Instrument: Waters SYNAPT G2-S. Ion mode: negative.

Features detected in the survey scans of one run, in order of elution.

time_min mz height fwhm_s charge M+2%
8.09 371.127 5.1e2 28 - -
8.09 146.924 3.5e2 85 - -
8.09 510.208 2.9e2 28 - -
8.09 174.864 2.7e2 90 - -
8.17 365.196 1.4e3 52 - -
8.17 616.103 1.0e3 20 - -
8.17 554.074 7.9e2 15 - -
8.17 365.140 6.5e2 28 - -
8.17 552.056 4.9e2 25 - -
8.17 569.273 4.8e2 53 - -
8.17 500.221 4.4e2 74 - -
8.17 118.933 4.1e2 25 - -
8.17 232.975 3.6e2 110 - -
8.17 341.004 3.3e2 24 - -
8.17 459.213 3.3e2 32 - -
8.17 456.173 3.0e2 28 - -
8.17 564.091 3.0e2 17 - -
8.17 280.841 2.4e2 37 - -
8.17 378.249 2.3e2 65 - -
8.17 348.190 2.2e2 24 - -
8.22 249.113 1.7e3 25 - -
8.22 444.079 1.7e3 25 1 58
8.22 373.167 1.3e3 20 - -
8.22 548.117 1.2e3 20 - -
8.22 486.081 1.1e3 20 - -
8.22 360.151 6.9e2 45 - -
8.22 183.013 6.3e2 24 - -
8.22 617.363 3.6e2 28 - -
8.22 241.181 3.0e2 37 - -
8.28 437.220 1.7e3 20 - -
8.28 451.201 1.3e3 20 - -
8.28 192.929 6.2e2 45 - -
8.28 313.239 6.1e2 20 - -
8.28 439.160 5.7e2 25 - -
8.36 367.213 1.8e3 17 - -
8.36 483.213 6.3e2 60 - -
8.36 499.719 5.8e2 102 - -
8.36 573.296 5.4e2 57 - -
8.36 379.048 5.2e2 33 - -
8.36 773.533 3.8e2 32 - -
8.36 775.545 3.3e2 53 - -
8.36 419.256 3.3e2 97 - -
8.36 196.903 2.4e2 44 - -
8.42 599.319 1.1e3 85 - -
8.42 218.867 2.4e2 73 - -
8.50 263.129 1.7e3 24 - -
8.50 795.408 1.6e3 49 - -
8.50 200.986 1.5e3 154 - -
8.50 500.226 1.4e3 41 2 -
8.50 437.267 1.3e3 147 - -
8.50 269.212 9.6e2 33 - -
8.50 417.240 8.7e2 70 - -
8.56 293.212 1.4e3 17 - -
8.56 333.009 6.4e2 57 - -
8.56 838.367 6.2e2 45 - -
8.56 401.158 3.8e2 20 - -
8.56 137.023 3.5e2 28 - -
8.56 439.231 2.8e2 24 - -
8.56 617.867 1.9e2 33 - -
8.64 815.382 1.9e3 65 1 20
8.64 255.233 1.4e3 15 - -
8.64 315.254 9.2e2 20 - -
8.64 377.246 8.4e2 129 - -
8.64 631.383 6.8e2 53 1 -
8.64 515.124 6.0e2 20 - -
8.64 509.287 5.4e2 70 - -
8.64 365.231 4.2e2 33 - -
8.64 511.215 3.8e2 37 - -
8.70 600.325 5.4e2 33 - -
8.70 639.276 5.4e2 65 1 -
8.70 796.409 4.3e2 37 - -
8.70 438.270 3.9e2 102 - -
8.70 409.261 3.4e2 44 - -
8.70 461.252 3.2e2 33 - -
8.70 799.348 2.3e2 49 - -
8.76 345.170 1.1e3 24 - -
8.76 323.169 8.3e2 40 1 -
8.76 477.224 3.8e2 41 - -
8.76 261.043 2.4e2 24 - -
8.76 192.912 2.2e2 40 - -
8.84 321.174 1.2e3 28 - -
8.84 459.114 6.7e2 17 - -
8.84 401.212 6.2e2 20 - -
8.84 673.394 5.9e2 45 1 -
8.84 597.302 5.7e2 57 - -
8.84 453.216 4.2e2 32 - -
8.84 831.359 3.9e2 60 - -
8.84 436.254 3.7e2 17 - -
8.84 152.995 3.7e2 85 - -
8.84 283.228 3.1e2 33 - -
8.84 807.380 2.4e2 49 - -
8.84 837.581 2.4e2 40 - -
8.89 596.292 8.4e2 64 - -
8.89 434.240 5.8e2 57 - -
8.89 774.535 4.8e2 25 - -
8.89 328.903 4.2e2 134 - -
8.89 778.378 3.0e2 53 - -
8.89 417.322 2.3e2 25 - -
8.89 129.976 1.8e2 28 - -
8.97 423.169 1.4e3 37 - -
8.97 813.369 9.0e2 37 - -
8.97 579.284 4.0e2 40 - -
8.97 778.368 3.0e2 37 - -
8.97 398.886 2.5e2 45 - -
9.03 435.251 9.8e2 57 - -
9.03 298.246 7.1e2 33 - -
9.03 837.364 7.1e2 89 - -
9.03 396.892 5.8e2 62 - -
9.03 359.188 4.5e2 28 - -
9.03 747.398 4.5e2 97 - -
9.03 177.903 4.2e2 69 - -
9.03 458.876 2.7e2 65 - -
9.03 833.517 2.4e2 49 - -
9.11 775.546 3.9e2 37 - -
9.11 835.349 3.2e2 65 - -
9.17 283.264 8.1e2 32 - -
9.17 813.375 3.4e2 20 - -
9.23 433.236 1.8e3 151 1 -
9.23 339.127 1.8e3 12 - -
9.23 836.580 1.0e3 64 1 -
9.23 772.527 6.8e2 93 - -
9.23 176.895 5.3e2 97 - -
9.31 183.012 1.2e3 40 - -
9.31 774.544 6.4e2 40 - -
9.31 118.933 5.2e2 49 - -
9.31 127.015 3.3e2 65 - -
9.31 197.991 2.5e2 37 - -
9.37 507.272 1.9e3 52 1 -
9.37 378.275 1.2e3 36 - -
9.37 165.979 1.1e3 65 - -
9.37 778.515 8.6e2 52 1 -
9.37 443.300 6.2e2 40 - -
9.37 195.906 5.8e2 57 - -
9.37 790.593 3.1e2 44 - -
9.37 172.958 2.9e2 230 - -
9.45 673.321 1.8e3 77 1 14
9.45 455.188 9.9e2 57 - -
9.45 333.007 8.5e2 139 - -
9.45 379.274 5.4e2 45 - -
9.45 153.018 4.8e2 69 - -
9.45 429.200 4.2e2 20 - -
9.45 838.583 3.7e2 49 - -
9.45 232.925 3.6e2 61 - -
9.45 184.916 3.6e2 57 - -
9.45 515.132 3.3e2 45 - -
9.45 630.794 2.9e2 64 - -
9.45 677.433 2.4e2 29 - -
9.45 129.020 2.4e2 45 - -
9.51 216.854 1.2e3 32 - -
9.51 118.927 1.1e3 53 - -
9.51 409.246 8.3e2 45 - -
9.51 447.144 6.7e2 32 - -
9.51 204.980 5.6e2 33 - -
9.51 100.926 5.1e2 109 - -
9.51 256.847 4.9e2 28 - -
9.51 473.284 4.7e2 32 - -
9.51 270.890 4.3e2 49 - -
9.51 358.847 4.1e2 29 - -
9.51 776.558 3.4e2 52 - -
9.51 173.082 3.0e2 45 - -
9.51 187.098 2.8e2 141 - -
9.51 196.903 2.5e2 65 - -
9.59 121.029 1.6e3 155 - -
9.59 114.934 1.4e3 42 - -
9.59 457.186 6.1e2 65 - -
9.59 199.850 5.6e2 29 - -
9.59 449.312 5.4e2 40 - -
9.59 646.768 5.3e2 37 - -
9.59 594.845 5.3e2 53 - -
9.59 124.007 5.2e2 73 - -
9.59 272.884 5.0e2 69 - -
9.59 451.088 4.8e2 36 - -
9.59 195.051 4.5e2 37 - -
9.59 478.847 4.3e2 62 - -
9.59 111.008 3.9e2 69 - -
9.59 157.037 3.9e2 45 - -
9.59 546.835 3.7e2 54 - -
9.59 151.040 2.7e2 53 - -
9.59 724.872 2.5e2 120 - -
9.59 160.935 2.5e2 61 - -
9.59 698.779 2.3e2 29 - -
9.65 274.885 1.7e3 57 1 -
9.65 672.858 8.2e2 60 - -
9.65 271.064 7.4e2 141 - -
9.65 691.536 7.1e2 37 1 -
9.65 455.250 6.7e2 49 - -
9.65 410.859 6.5e2 73 - -
9.65 253.050 6.2e2 90 - -
9.65 562.808 6.2e2 29 - -
9.65 442.893 6.0e2 57 - -
9.65 836.573 4.4e2 32 - -
9.65 188.986 4.4e2 65 - -
9.65 264.856 4.3e2 52 - -
9.65 730.729 3.7e2 35 - -
9.65 798.715 3.7e2 90 - -
9.65 460.866 3.0e2 44 - -
9.65 209.079 2.5e2 37 - -
9.65 217.854 2.1e2 33 - -
9.71 365.233 1.5e3 24 - -
9.71 342.872 9.4e2 49 - -
9.71 238.835 8.5e2 57 - -
9.71 426.833 6.5e2 62 - -
9.71 374.906 5.7e2 70 - -
9.71 306.822 5.4e2 50 - -
9.71 222.840 5.2e2 57 - -
9.71 782.744 4.8e2 52 - -
9.71 662.830 4.8e2 25 - -
9.71 805.622 3.4e2 60 - -
9.71 221.954 3.0e2 62 - -
9.71 503.230 2.7e2 25 - -
9.71 145.930 2.5e2 108 - -
9.71 149.024 2.3e2 48 - -
9.79 281.248 1.3e3 15 - -
9.79 206.898 1.2e3 62 - -
9.79 383.153 7.8e2 20 - -
9.79 358.844 6.2e2 17 - -
9.79 201.858 3.8e2 35 - -
9.79 442.805 3.6e2 17 - -
9.79 218.987 3.4e2 40 - -
9.79 766.771 3.3e2 32 - -
9.79 129.056 3.1e2 210 - -
9.79 280.989 3.1e2 53 - -
9.79 493.361 2.8e2 35 - -
9.79 313.111 2.6e2 93 - -
9.79 131.071 2.6e2 45 - -
9.79 142.928 2.4e2 24 - -
9.79 172.991 2.1e2 28 - -
9.85 425.257 1.3e3 53 1 -
9.85 178.051 1.1e3 250 - -
9.85 678.798 5.4e2 88 - -
9.85 239.835 3.8e2 25 - -
9.85 374.819 3.5e2 57 - -
9.85 662.742 3.3e2 45 - -
9.85 134.061 3.2e2 107 - -
9.85 428.961 2.9e2 68 - -
9.85 101.941 2.9e2 32 - -
9.85 714.747 2.8e2 25 - -
9.85 502.843 2.6e2 61 - -
9.85 628.783 2.5e2 25 - -
9.85 526.766 1.9e2 33 - -
9.93 238.931 1.2e3 113 - -
9.93 200.858 1.1e3 65 - -
9.93 184.097 5.5e2 77 - -
9.93 542.829 5.2e2 57 - -
9.93 317.950 4.8e2 73 - -
9.93 808.835 4.6e2 73 - -
9.93 265.904 4.1e2 32 - -
9.93 774.789 3.8e2 60 - -
9.93 816.771 3.0e2 28 - -
9.93 730.817 3.0e2 60 - -
9.93 832.748 2.7e2 88 - -
9.93 308.958 2.6e2 40 - -
9.93 135.045 2.0e2 36 - -
9.98 102.957 1.4e3 73 - -
9.98 306.918 1.0e3 96 - -
9.98 588.895 8.2e2 77 - -
9.98 510.794 6.3e2 44 - -
9.98 494.821 5.8e2 65 - -
9.98 212.910 5.2e2 36 - -
9.98 209.081 3.5e2 40 - -
9.98 656.884 3.4e2 28 - -
9.98 179.055 3.2e2 70 - -
9.98 748.794 2.7e2 23 - -
9.98 205.936 2.6e2 32 - -
9.98 454.925 2.3e2 37 - -
9.98 392.876 2.1e2 45 - -
10.06 330.174 8.3e2 98 1 -
10.06 154.947 7.3e2 105 - -
10.06 358.847 6.1e2 28 - -
10.06 290.858 5.6e2 62 - -
10.06 526.853 5.0e2 73 - -
10.06 578.783 4.5e2 57 - -
10.06 240.928 4.4e2 125 - -
10.06 334.919 3.8e2 40 - -
10.06 125.929 3.7e2 80 - -
10.06 678.806 3.6e2 93 - -
10.06 596.840 3.1e2 61 - -
10.06 830.748 3.0e2 100 - -
10.06 578.867 2.9e2 45 - -
10.06 129.929 2.7e2 28 - -
10.06 127.015 2.6e2 28 - -
10.06 606.869 2.6e2 85 - -
10.06 246.037 2.5e2 45 - -
10.06 842.788 2.3e2 28 - -
10.06 689.830 2.2e2 32 - -
10.06 370.959 2.2e2 33 - -
10.06 349.011 2.1e2 25 - -
10.06 594.748 2.0e2 28 - -
10.06 516.822 1.8e2 17 - -
10.06 199.852 1.4e2 28 - -
10.12 141.924 4.8e2 144 - -
10.12 279.163 3.5e2 80 - -
10.12 135.895 3.5e2 60 - -
10.12 442.810 3.3e2 25 - -
10.12 537.886 3.1e2 108 - -
10.12 225.956 2.8e2 73 - -
10.12 266.933 2.0e2 25 - -
10.18 128.928 1.3e3 141 - -
10.18 381.195 1.3e3 12 - -
10.18 101.934 1.0e3 218 - -
10.18 244.976 9.0e2 169 - -
10.18 500.833 2.8e2 28 - -
10.18 245.976 2.7e2 53 - -
10.18 333.926 2.4e2 68 - -
10.18 798.725 1.9e2 25 - -
10.26 233.972 1.3e3 217 - -
10.26 236.960 4.5e2 45 - -
10.26 544.825 4.1e2 23 - -
10.26 736.746 3.5e2 20 - -
10.26 528.854 3.2e2 93 - -
10.26 197.991 2.9e2 40 - -
10.26 221.004 2.5e2 48 - -
10.26 144.066 2.1e2 32 - -
10.32 469.226 5.6e2 32 - -
10.32 102.932 4.7e2 158 - -
10.32 234.973 4.2e2 93 - -
10.32 764.757 3.4e2 36 - -
10.32 538.882 3.3e2 98 - -
10.32 237.945 3.2e2 137 - -
10.32 357.165 2.8e2 40 - -
10.32 794.710 2.5e2 76 - -
10.32 142.924 2.0e2 25 - -
10.40 704.801 9.4e2 33 - -
10.40 500.843 7.4e2 68 - -
10.40 390.880 6.7e2 48 - -
10.40 360.972 6.0e2 56 - -
10.40 638.819 4.3e2 48 - -
10.40 258.991 2.1e2 48 - -
10.45 136.891 6.9e2 81 - -
10.45 195.053 2.8e2 41 - -
10.45 228.981 2.5e2 52 - -
10.45 216.945 1.9e2 53 - -
10.53 457.184 2.6e2 45 - -
10.53 225.023 2.5e2 41 - -
10.53 560.801 2.3e2 73 - -
10.53 350.892 1.9e2 35 - -
10.59 655.421 8.6e2 12 - -
10.59 830.758 3.0e2 28 - -
10.59 231.980 2.0e2 40 - -
10.65 377.273 5.1e2 89 - -
10.65 197.044 3.7e2 43 - -
10.65 696.774 3.3e2 101 - -
10.65 308.961 2.9e2 40 - -
10.65 444.936 2.8e2 53 - -
10.65 832.793 2.6e2 40 - -
10.65 360.133 2.0e2 36 - -
10.65 834.750 1.6e2 23 - -
10.65 596.882 1.5e2 48 - -
10.73 819.548 1.1e3 16 - -
10.73 746.790 4.1e2 97 - -
10.73 134.061 3.3e2 152 - -
10.73 338.866 3.3e2 65 - -
10.73 453.925 2.9e2 48 - -
10.73 392.880 2.1e2 28 - -
10.78 840.781 7.0e2 69 - -
10.78 736.751 6.2e2 40 - -
10.78 486.870 4.1e2 68 - -
10.78 142.996 4.1e2 40 - -
10.78 145.924 3.8e2 80 - -
10.78 493.358 3.3e2 53 - -
10.78 748.787 2.2e2 48 - -
10.78 196.099 2.2e2 32 - -
10.78 290.973 2.0e2 33 - -
10.78 612.865 1.5e2 28 - -
10.86 672.862 4.9e2 23 - -
10.86 622.843 4.2e2 48 - -
10.86 706.803 4.1e2 85 - -
10.86 402.908 3.8e2 96 - -
10.86 526.858 3.6e2 20 - -
10.86 224.999 3.5e2 73 - -
10.86 553.861 2.3e2 53 - -
10.86 831.754 1.7e2 28 - -
10.86 204.980 1.6e2 16 - -
10.86 664.870 1.5e2 25 - -
10.86 288.990 1.2e2 25 - -
10.92 353.200 1.9e3 53 1 -
10.92 220.954 8.8e2 129 - -
10.92 469.285 3.8e2 32 - -
10.92 410.316 3.0e2 15 - -
10.92 512.922 2.9e2 64 - -
10.92 364.872 2.7e2 44 - -
10.92 154.997 2.2e2 32 - -
10.92 169.012 2.0e2 32 - -
10.92 201.860 1.7e2 40 - -
10.92 780.726 1.7e2 28 - -
10.92 236.999 1.7e2 60 - -
10.92 430.919 1.6e2 28 - -
11.00 756.816 8.3e2 56 - -
11.00 774.788 3.7e2 23 - -
11.00 668.765 2.9e2 73 - -
11.00 385.193 2.4e2 28 - -
11.00 376.903 2.3e2 56 - -
11.00 149.996 1.9e2 49 - -
11.00 680.803 1.8e2 44 - -
11.06 516.817 4.1e2 69 - -
11.06 368.918 2.9e2 28 - -
11.06 246.037 2.6e2 35 - -
11.06 538.877 2.5e2 40 - -
11.06 544.828 2.4e2 32 - -
11.06 205.936 2.0e2 44 - -
